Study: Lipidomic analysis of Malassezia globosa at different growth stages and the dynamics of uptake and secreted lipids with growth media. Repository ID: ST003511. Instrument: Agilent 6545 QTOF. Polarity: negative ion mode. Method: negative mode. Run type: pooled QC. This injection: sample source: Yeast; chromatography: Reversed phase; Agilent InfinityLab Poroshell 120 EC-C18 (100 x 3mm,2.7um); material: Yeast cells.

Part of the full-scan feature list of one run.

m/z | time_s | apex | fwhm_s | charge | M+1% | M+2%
147.045 | 44 | 1.4e3 | 7 | - | - | -
217.034 | 44 | 1.3e3 | 3 | - | - | -
216.037 | 44 | 1.3e3 | 2 | - | - | -
217.070 | 44 | 1.2e3 | 1 | - | - | -
187.041 | 44 | 2.2e3 | 1 | - | - | -
232.049 | 44 | 2.1e3 | 2 | - | - | -
161.044 | 44 | 2.1e3 | 2 | - | - | -
119.050 | 44 | 2.0e3 | 6 | - | - | -
157.068 | 44 | 1.6e3 | 2 | - | - | -
204.054 | 44 | 1.5e3 | 2 | - | - | -
163.039 | 44 | 1.4e3 | 4 | - | - | -
206.050 | 44 | 1.3e3 | 2 | - | - | -
259.044 | 44 | 1.3e3 | 1 | - | - | -
223.045 | 44 | 1.2e3 | 2 | - | - | -
263.073 | 44 | 1.2e3 | 1 | - | - | -
186.044 | 44 | 1.2e3 | 1 | - | - | -
305.047 | 44 | 1.1e3 | 2 | - | - | -
131.014 | 44 | 3.4e3 | 2 | - | - | -
130.017 | 44 | 2.7e3 | 2 | - | - | -
204.018 | 44 | 2.4e3 | 2 | - | - | -
205.014 | 44 | 2.3e3 | 1 | - | - | -
233.045 | 44 | 2.2e3 | 2 | - | - | -
261.040 | 44 | 1.6e3 | 1 | - | - | -
173.082 | 44 | 1.5e3 | 2 | - | - | -
260.043 | 44 | 1.4e3 | 1 | - | - | -
235.040 | 44 | 1.4e3 | 1 | - | - | -
231.049 | 44 | 1.4e3 | 2 | - | - | -
258.045 | 44 | 1.3e3 | 2 | - | - | -
207.048 | 44 | 1.3e3 | 2 | - | - | -
157.015 | 44 | 1.2e3 | 2 | - | - | -
125.900 | 45 | 3.3e3 | 2 | - | - | -
133.009 | 45 | 2.9e3 | 3 | - | - | -
170.833 | 45 | 1.2e3 | 5 | - | - | -
132.013 | 45 | 2.8e3 | 3 | - | - | -
179.015 | 45 | 1.6e3 | 2 | - | - | -
221.800 | 45 | 1.2e3 | 7 | - | - | -
177.017 | 45 | 1.2e3 | 1 | - | - | -
223.798 | 45 | 1.9e3 | 5 | - | - | -
225.796 | 45 | 1.6e3 | 3 | - | - | -
169.834 | 46 | 1.4e3 | 4 | - | - | -
167.837 | 46 | 1.2e3 | 4 | - | - | -
719.374 | 47 | 1.7e3 | 4 | 1 | 40 | -
622.946 | 47 | 1.5e3 | 3 | - | - | -
196.994 | 47 | 3.1e3 | 4 | - | - | -
288.988 | 47 | 3.1e3 | 4 | 1 | 24 | -
708.913 | 47 | 2.8e3 | 3 | 1 | 50 | 39
131.072 | 47 | 2.7e3 | 4 | - | - | -
1309.725 | 47 | 2.4e3 | 5 | 1 | 69 | -
763.399 | 47 | 1.5e3 | 5 | 1 | 50 | -
770.876 | 47 | 1.0e3 | 4 | - | - | -
682.913 | 47 | 2.7e3 | 4 | 1 | 39 | 38
1221.672 | 47 | 2.5e3 | 5 | 1 | 67 | 40
460.272 | 47 | 2.3e3 | 3 | - | - | -
768.879 | 47 | 1.8e3 | 4 | - | - | -
851.451 | 47 | 1.6e3 | 3 | - | - | -
742.879 | 47 | 1.6e3 | 5 | 1 | 67 | -
1045.566 | 47 | 1.5e3 | 4 | - | - | -
675.347 | 47 | 1.4e3 | 5 | - | - | -
648.946 | 47 | 1.4e3 | 3 | - | - | -
694.896 | 47 | 1.1e3 | 3 | - | - | -
341.036 | 47 | 1.1e3 | 3 | - | - | -
230.021 | 47 | 1.1e3 | 3 | - | - | -
350.952 | 47 | 1.0e3 | 3 | - | - | -
348.955 | 48 | 3.0e3 | 3 | - | - | -
1265.698 | 48 | 2.6e3 | 4 | 1 | 70 | -
1133.619 | 48 | 2.3e3 | 4 | - | - | -
807.424 | 48 | 1.6e3 | 4 | - | - | -
1397.776 | 48 | 1.4e3 | 5 | 1 | 76 | 42
695.897 | 48 | 1.0e3 | 2 | - | - | -
496.058 | 48 | 1.0e3 | 4 | - | - | -
1353.751 | 48 | 2.2e3 | 4 | 1 | 68 | 37
1178.649 | 48 | 1.7e3 | 4 | - | - | -
1089.593 | 48 | 1.7e3 | 5 | - | - | -
197.951 | 48 | 1.3e3 | 3 | - | - | -
617.043 | 48 | 1.2e3 | 3 | 1 | 46 | 82
277.909 | 48 | 2.0e3 | 4 | - | - | -
199.098 | 48 | 1.3e3 | 3 | - | - | -
495.055 | 49 | 2.6e3 | 4 | - | - | -
421.037 | 49 | 1.5e3 | 4 | - | - | -
559.020 | 49 | 2.8e3 | 3 | 1 | 50 | 91
107.025 | 49 | 1.8e3 | 6 | - | - | -
461.071 | 49 | 1.4e3 | 3 | 1 | 37 | -
421.040 | 49 | 1.2e3 | 2 | - | - | -
710.978 | 49 | 1.1e3 | 3 | - | - | -
490.283 | 49 | 2.8e3 | 4 | 1 | 45 | -
378.992 | 49 | 2.2e3 | 4 | - | - | -
497.053 | 49 | 1.6e3 | 3 | 1 | 53 | -
545.004 | 49 | 1.2e3 | 3 | - | - | -
391.010 | 50 | 2.7e3 | 4 | - | - | -
434.020 | 50 | 2.2e3 | 4 | - | - | -
419.023 | 50 | 2.0e3 | 3 | 1 | 32 | 93
673.007 | 50 | 1.9e3 | 2 | - | - | -
390.013 | 50 | 1.7e3 | 4 | - | - | -
665.028 | 50 | 1.6e3 | 2 | 1 | 47 | 106
406.008 | 50 | 1.5e3 | 3 | - | - | -
219.041 | 50 | 1.4e3 | 3 | - | - | -
778.308 | 50 | 1.2e3 | 3 | - | - | -
183.103 | 50 | 2.5e3 | 3 | - | - | -
438.009 | 50 | 2.4e3 | 4 | - | - | -
346.006 | 50 | 2.0e3 | 4 | - | - | -
